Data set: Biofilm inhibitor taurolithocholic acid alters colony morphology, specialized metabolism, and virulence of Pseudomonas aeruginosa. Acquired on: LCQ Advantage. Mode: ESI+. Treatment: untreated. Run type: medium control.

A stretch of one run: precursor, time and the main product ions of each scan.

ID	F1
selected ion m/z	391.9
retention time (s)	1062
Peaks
111.1 1
112.7 4
148.9 100
149.8 3
162.8 2
166.6 48
167.8 1
257.8 1
259.3 6
260.3 31
261.3 2
277.3 2
277.9 3
278.7 91
279.7 2
//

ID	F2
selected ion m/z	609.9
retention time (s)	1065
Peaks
219.8 1
238.5 5
254.7 1
267.0 3
268.6 2
280.9 5
282.3 2
283.0 1
284.6 28
291.8 2
298.7 12
312.6 3
353.9 2
354.7 100
370.7 6
372.4 7
386.3 17
393.9 2
414.8 2
421.1 2
488.6 1
506.3 1
534.9 2
553.5 2
576.7 6
//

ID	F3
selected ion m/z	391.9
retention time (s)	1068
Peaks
111.9 2
112.6 4
148.2 1
148.9 100
149.8 4
162.8 4
166.7 47
167.6 2
180.7 4
258.9 3
259.8 5
260.4 31
261.6 1
277.9 4
278.7 100
279.6 6
//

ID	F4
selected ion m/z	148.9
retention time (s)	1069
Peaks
72.6 2
84.5 2
90.1 1
106.8 3
107.8 2
116.5 100
120.8 2
129.8 3
130.9 3
132.7 1
134.4 33
143.8 1
148.9 40
//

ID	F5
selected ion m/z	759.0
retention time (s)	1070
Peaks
238.4 5
249.1 5
252.7 2
266.6 18
280.9 22
282.5 4
283.9 2
296.7 6
297.6 9
298.4 87
299.6 6
312.4 29
313.5 5
325.1 4
340.9 2
354.8 16
358.3 18
359.1 8
370.7 2
372.3 13
414.7 4
427.8 3
428.8 48
446.0 3
459.6 5
460.6 2
461.5 2
502.6 100
503.7 8
534.0 2
588.0 2
640.9 3
713.7 4
740.4 8
743.8 3
758.9 6
//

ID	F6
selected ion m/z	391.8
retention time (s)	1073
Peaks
111.8 2
112.6 4
148.8 100
149.9 2
162.9 2
165.1 1
166.6 54
172.6 1
180.5 4
256.5 1
258.1 1
259.4 5
260.4 33
278.6 100
279.6 3
//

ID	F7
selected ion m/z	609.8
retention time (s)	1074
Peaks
238.6 4
266.8 8
268.7 5
280.9 2
282.5 2
284.6 16
297.8 2
298.6 13
312.7 3
354.1 2
354.8 100
370.8 7
372.3 5
386.3 19
414.7 3
481.2 1
488.7 3
576.6 6
//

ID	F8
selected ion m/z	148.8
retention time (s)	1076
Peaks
84.6 2
115.6 1
116.6 100
117.8 3
120.4 1
130.4 2
133.0 1
134.5 15
148.8 22
//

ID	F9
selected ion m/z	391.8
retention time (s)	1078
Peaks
112.6 2
148.8 100
149.7 3
163.0 3
166.7 55
167.6 2
180.6 5
257.7 2
258.9 3
259.6 4
260.4 35
277.6 2
278.6 70
279.6 2
//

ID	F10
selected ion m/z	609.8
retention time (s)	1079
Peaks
238.3 6
266.8 6
268.8 3
280.7 3
282.5 3
284.6 20
297.8 1
298.5 13
312.4 1
338.8 1
344.6 1
354.8 100
370.4 3
371.0 3
372.2 3
385.9 8
386.5 16
414.8 1
458.1 1
488.5 1
576.5 5
592.5 2
//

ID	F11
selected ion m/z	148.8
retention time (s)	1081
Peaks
72.7 3
101.8 2
102.6 2
115.2 1
115.8 3
116.6 100
129.8 2
130.8 1
131.7 5
134.4 21
136.6 2
148.8 30
//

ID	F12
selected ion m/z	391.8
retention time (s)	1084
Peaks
112.5 3
148.9 100
149.8 1
162.9 6
166.6 45
167.7 3
180.5 2
258.2 1
259.4 3
260.4 24
278.6 94
279.8 3
391.5 1
//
